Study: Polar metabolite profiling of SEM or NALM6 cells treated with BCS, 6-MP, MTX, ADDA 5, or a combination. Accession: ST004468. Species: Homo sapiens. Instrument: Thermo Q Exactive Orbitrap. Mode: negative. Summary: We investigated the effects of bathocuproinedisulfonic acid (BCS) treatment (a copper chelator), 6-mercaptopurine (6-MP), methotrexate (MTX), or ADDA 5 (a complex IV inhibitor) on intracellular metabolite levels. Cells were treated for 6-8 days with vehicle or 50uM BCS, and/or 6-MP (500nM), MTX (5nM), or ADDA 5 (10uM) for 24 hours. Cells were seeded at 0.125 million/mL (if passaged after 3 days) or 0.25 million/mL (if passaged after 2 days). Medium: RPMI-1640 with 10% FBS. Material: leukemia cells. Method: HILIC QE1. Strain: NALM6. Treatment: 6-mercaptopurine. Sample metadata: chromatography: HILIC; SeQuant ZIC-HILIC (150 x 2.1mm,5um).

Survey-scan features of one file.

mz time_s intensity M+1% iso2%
394.966 403 6.3e7 - -
307.048 403 6.1e7 11 2
201.052 403 5.0e7 8 1
335.043 403 4.7e7 11 2
279.053 403 4.4e7 9 2
309.064 403 2.6e7 9 2
337.059 403 2.5e7 11 2
257.982 403 2.1e7 14 7
306.052 403 1.5e7 - -
306.986 403 1.2e7 - -
334.047 403 1.1e7 - -
278.057 403 1.1e7 - -
163.025 408 3.0e8 6 1
103.004 408 9.1e7 3 -
307.048 409 5.0e7 - -
279.053 409 3.7e7 - -
335.043 410 3.4e7 - -
257.982 412 9.0e6 - -
135.030 417 4.6e8 5 1
307.048 417 1.4e8 10 2
197.987 417 1.2e8 8 4
335.043 417 1.1e8 11 2
279.053 417 9.1e7 9 2
103.004 417 8.3e7 - -
394.965 417 7.7e7 14 7
153.997 417 3.6e7 7 4
306.052 417 3.4e7 - -
334.047 417 2.7e7 - -
278.057 417 2.3e7 - -
337.059 417 2.2e7 12 2
365.993 417 2.2e7 16 4
309.064 417 2.0e7 9 2
257.982 417 1.9e7 12 14
173.009 417 1.7e7 - -
249.062 417 9.5e6 8 -
129.019 419 1.4e7 5 -
94.981 419 8.5e6 - -
341.975 421 1.3e7 17 11
309.046 421 6.8e6 14 -
145.014 430 1.0e9 6 -
197.987 430 2.5e8 7 4
394.965 430 7.1e7 16 8
163.025 430 7.0e7 6 -
153.997 430 5.7e7 - -
365.993 430 4.2e7 14 4
335.043 430 3.8e7 13 7
307.048 430 2.8e7 - -
103.004 430 2.1e7 - -
341.975 430 1.8e7 15 10
279.053 430 1.3e7 10 17
306.986 430 1.2e7 13 9
291.036 430 1.1e7 11 3
87.009 430 1.1e7 - -
257.982 430 1.1e7 - -
334.047 430 1.0e7 - -
363.038 430 9.1e6 14 4
105.019 430 8.7e6 - -
309.046 430 8.5e6 7 -
123.999 430 7.1e6 - -
94.981 430 7.1e6 - -
306.052 430 6.9e6 - -
144.007 433 9.4e6 - -
135.030 437 3.1e7 - -
161.009 441 9.8e6 - -
96.970 441 6.9e6 - -
145.020 443 1.1e7 - -
105.019 443 7.8e6 - -
145.008 445 1.3e7 - -
87.009 445 1.2e7 4 -
391.033 445 8.9e6 13 5
291.036 448 3.9e7 11 2
180.991 448 2.2e7 4 36
337.042 448 1.1e7 12 3
145.014 450 1.9e9 6 1
115.004 450 6.5e7 4 -
394.965 450 3.9e7 17 7
191.020 450 3.7e7 7 -
142.999 450 1.4e7 4 15
391.033 450 1.2e7 12 3
160.991 450 1.0e7 6 5
197.808 450 8.0e6 - -
365.054 451 2.9e7 14 2
339.074 451 1.8e7 11 -
135.030 451 1.3e7 - -
201.052 451 8.5e6 11 -
166.044 451 8.4e6 - -
364.058 451 7.4e6 - -
306.986 451 6.8e6 13 7
226.997 451 6.6e6 10 36
165.040 456 4.6e8 - -
129.019 456 3.9e7 - -
145.008 456 8.7e6 - -
87.009 458 1.7e7 - -
291.036 458 1.2e7 11 3
311.062 458 1.2e7 10 3
226.997 458 1.1e7 5 32
337.042 458 7.7e6 17 5
394.966 464 4.3e7 15 8
339.074 464 2.5e7 12 2
191.020 464 1.5e7 7 -
365.054 464 1.4e7 12 -
371.020 464 1.0e7 14 4
265.057 464 7.8e6 10 2
161.009 464 7.6e6 - -
226.997 464 7.6e6 - -
306.986 464 7.3e6 12 -
96.970 464 7.1e6 - -
168.013 470 1.2e7 - -
135.030 470 1.2e7 - -
365.054 470 1.0e7 11 -
339.074 470 9.9e6 13 -
371.020 470 8.0e6 15 -
343.042 470 7.4e6 12 3
394.966 472 6.3e7 15 8
153.997 472 2.9e7 - -
129.019 472 2.0e7 5 -
147.030 472 1.4e7 5 15
169.014 472 1.4e7 7 -
226.997 472 1.2e7 6 34
306.986 472 1.1e7 15 8
87.009 472 1.0e7 - -
151.004 472 8.2e6 7 -
161.009 472 8.1e6 5 -
383.986 472 7.7e6 15 8
94.981 472 7.5e6 - -
245.031 472 7.0e6 9 -
173.009 472 6.8e6 5 -
124.007 480 6.0e7 - -
115.004 480 5.7e7 - -
394.965 480 5.6e7 15 7
145.062 480 4.3e7 - -
191.020 480 3.9e7 - -
351.057 480 2.1e7 - -
367.052 480 2.1e7 15 3
359.043 480 2.1e7 13 -
375.038 480 1.6e7 14 3
306.986 480 1.1e7 13 11
300.040 480 1.0e7 8 3
563.949 480 7.0e6 19 14
175.015 485 8.1e6 - -
115.004 487 8.1e7 3 -
177.029 487 3.0e7 10 -
175.033 487 1.9e7 - -
175.017 487 1.3e7 - -
175.031 487 1.2e7 - -
127.004 487 9.9e6 - -
142.999 487 8.4e6 - -
351.057 491 5.1e7 15 -
394.965 491 3.3e7 - -
359.043 491 2.8e7 14 -
373.039 491 1.7e7 21 -
607.939 491 9.4e6 30 16
358.047 491 6.9e6 - -
174.017 493 3.7e7 - -
175.025 495 4.3e9 7 -
351.057 495 8.5e7 13 3
359.043 495 2.5e7 14 4
261.073 495 8.8e6 8 -
358.047 495 6.6e6 - -
87.009 496 2.3e7 - -
175.031 496 2.3e7 - -
129.019 496 1.8e7 - -
115.004 499 1.9e8 5 1
113.025 499 2.0e7 - -
127.004 499 1.5e7 6 -
394.965 501 4.0e7 - -
359.043 501 2.3e7 12 3
373.039 501 1.7e7 21 37
306.986 501 6.7e6 - -
175.033 503 1.8e7 - -
173.009 503 8.7e6 - -
394.965 504 4.2e7 17 9
351.057 504 3.1e7 13 -
367.052 504 1.7e7 14 -
534.124 504 1.7e7 19 4
373.039 504 1.5e7 - -
277.057 504 1.2e7 10 -
306.986 504 7.5e6 12 -
375.038 504 7.2e6 - -
146.046 507 2.8e8 5 1
191.020 507 5.9e7 6 -
394.965 507 5.3e7 14 7
367.052 507 4.1e7 13 3
153.997 507 2.9e7 20 -
351.057 507 2.7e7 - -
175.017 507 1.8e7 - -
87.009 507 1.6e7 - -
359.043 507 1.5e7 - -
277.057 507 1.4e7 12 2
375.038 507 1.3e7 17 2
249.062 507 1.2e7 12 -
306.986 507 1.1e7 10 10
373.039 507 9.4e6 - -
111.009 507 8.2e6 - -
385.063 507 6.6e6 - -
305.052 507 6.4e6 - -
128.035 509 5.5e7 5 1
129.019 509 3.7e7 5 -
102.056 509 2.4e7 - -
145.014 509 1.6e7 - -
175.034 509 1.2e7 - -
182.010 509 7.6e6 - -
213.982 509 6.5e6 - -
138.020 512 1.6e7 10 -
309.019 512 1.1e7 12 4
87.009 512 1.1e7 - -
257.982 512 6.9e6 12 9
132.030 520 2.2e7 4 -
174.017 523 1.3e7 - -
503.055 527 3.0e7 21 8
304.061 527 2.6e7 9 4
75.009 527 8.9e6 - -
197.987 528 6.1e7 7 5
153.997 528 4.4e7 - -
431.077 531 1.1e7 17 3
475.067 531 9.4e6 - -
435.079 531 7.6e6 18 4
164.057 535 3.2e7 6 1
339.960 535 1.6e7 12 8
87.009 535 9.3e6 - -
94.981 535 8.6e6 - -
87.009 544 2.0e7 - -
87.009 553 7.9e7 - -
409.044 553 4.6e7 13 4
391.033 553 3.4e7 12 3
165.040 553 3.2e7 5 2
383.048 553 2.2e7 12 -
427.054 553 2.2e7 12 4
394.966 553 2.1e7 14 7
145.014 553 1.8e7 5 -
606.075 553 1.6e7 18 5
130.023 553 1.2e7 14 -
408.048 553 1.1e7 - -
127.004 553 9.8e6 - -
117.019 553 8.7e6 4 -
390.037 553 7.6e6 - -
383.047 557 2.7e7 13 3
401.058 557 2.6e7 13 4
419.069 557 1.3e7 16 4
117.019 557 6.4e6 - -
147.030 559 2.5e8 6 1
191.020 559 2.3e8 7 1
129.019 559 2.2e8 - -
209.030 559 5.1e7 7 1
111.009 559 4.9e7 - -
101.024 559 2.5e7 4 -
99.009 559 1.7e7 5 -
85.030 559 1.7e7 4 -
277.944 559 1.6e7 7 10
83.014 559 8.7e6 5 -
94.981 559 8.6e6 - -
127.004 561 8.1e6 - -
75.009 562 1.9e7 - -
115.004 564 9.3e6 - -
85.030 565 9.3e6 - -
407.028 567 2.2e7 14 -
394.966 567 2.0e7 - -
425.039 567 1.5e7 15 -
277.944 567 1.4e7 8 -
368.009 567 1.3e7 12 5
127.004 567 1.2e7 6 -
105.019 569 2.5e7 - -
423.023 569 1.7e7 16 -
163.025 570 5.4e7 6 -
207.015 570 3.8e7 7 -
75.009 570 2.8e7 2 -
75.009 575 1.7e7 - -
393.013 585 9.2e6 12 -
426.955 585 8.6e6 - -
133.014 588 6.0e7 5 -
394.966 588 2.2e7 15 7
179.056 588 2.0e7 6 -
393.013 588 1.4e7 13 3
363.002 588 1.4e7 11 2
319.012 588 1.1e7 9 2
426.955 588 9.5e6 14 -
127.004 588 8.9e6 - -
349.023 588 7.3e6 11 1
423.023 603 1.6e8 13 3
422.027 603 3.9e7 - -
153.997 603 2.2e7 - -
394.965 603 2.2e7 14 8
393.013 603 1.5e7 11 4
426.955 603 9.4e6 16 8
578.960 603 7.5e6 25 14
365.084 603 6.8e6 12 3
128.035 604 8.7e6 - -
135.030 613 4.1e8 4 -
423.023 613 1.7e8 13 3
207.015 613 7.9e7 - -
422.027 613 4.1e7 - -
394.965 613 1.5e7 13 10
505.989 613 1.3e7 14 2
423.023 624 8.9e7 13 4
422.027 624 2.2e7 - -
153.997 624 2.1e7 - -
394.966 624 1.5e7 16 8
105.019 624 1.5e7 3 1
163.025 624 9.7e6 4 2
136.033 624 9.2e6 - -
128.035 631 9.5e6 - -
335.007 637 1.3e7 9 3
118.999 645 2.0e7 3 -
94.981 645 1.2e7 - -
209.030 647 1.1e7 - -
88.988 652 6.8e6 - -
165.041 657 4.9e7 6 -
307.012 657 3.1e7 9 2
220.940 657 2.7e7 3 4
148.955 657 1.5e7 - -
298.917 657 1.2e7 - -
304.996 657 9.3e6 8 -
306.016 657 7.4e6 - -
307.012 660 1.1e7 - -
220.940 660 8.2e6 - -
394.966 660 7.0e6 15 9
307.012 665 1.6e7 9 -
394.966 665 1.2e7 15 7
298.917 665 8.3e6 - -
220.940 667 2.0e7 - -
209.030 667 8.3e6 - -
220.940 670 1.5e7 3 -
307.012 670 8.5e6 - -
154.015 676 2.6e7 7 1
198.004 676 2.2e7 8 -
394.966 676 1.5e7 14 8
135.030 676 1.5e7 4 4
220.940 676 8.8e6 4 3
175.025 676 8.8e6 6 -
154.015 683 2.4e7 7 -
153.997 683 2.1e7 5 -
482.962 683 1.2e7 10 3
94.981 685 8.6e6 - -
191.020 693 1.6e7 6 1
198.004 693 1.6e7 - -
94.981 693 9.5e6 - -
153.997 713 4.2e8 6 5
197.987 713 2.0e8 8 4
106.996 713 9.8e7 7 5
123.999 713 5.0e7 6 4
198.004 713 2.6e7 8 1
394.965 713 2.0e7 15 7
213.982 713 1.5e7 7 3
191.020 713 9.2e6 7 -
175.025 713 7.3e6 6 -
153.997 732 2.9e7 6 4
116.983 740 3.8e7 3 1
394.966 749 9.6e6 16 8
189.004 752 6.8e6 7 2
394.966 760 2.1e7 16 8
257.982 760 9.7e6 13 14
135.030 760 8.7e6 5 4
304.996 760 7.1e6 8 2
154.015 775 1.4e7 6 -
394.966 775 6.7e6 17 9
198.004 785 2.7e7 8 -
154.015 785 9.5e6 6 1
197.987 785 8.0e6 7 4
394.966 785 7.6e6 16 8
153.997 785 7.2e6 5 5
320.063 796 8.1e6 12 2
154.015 796 6.7e6 - -
198.004 806 2.0e7 8 -
154.015 806 6.8e6 6 1
394.966 806 6.5e6 16 -
394.966 813 9.2e6 15 7
154.015 813 8.2e6 6 -
198.004 844 1.2e7 8 1
394.966 844 1.1e7 16 8
154.015 844 7.2e6 6 -
94.981 846 7.4e6 - -
198.004 862 7.3e6 8 -
94.981 864 7.9e6 - -
94.981 892 6.8e6 - -
128.035 902 7.2e6 - -
410.961 911 1.0e8 17 8
213.982 911 2.3e7 7 5
198.004 911 1.4e7 - -
213.999 911 1.1e7 7 1
378.989 911 8.2e6 15 4
154.015 911 7.6e6 7 -
94.981 913 8.5e6 - -
94.981 929 8.0e6 - -
94.981 960 8.4e6 - -
94.981 980 8.1e6 - -
94.981 1015 7.9e6 - -
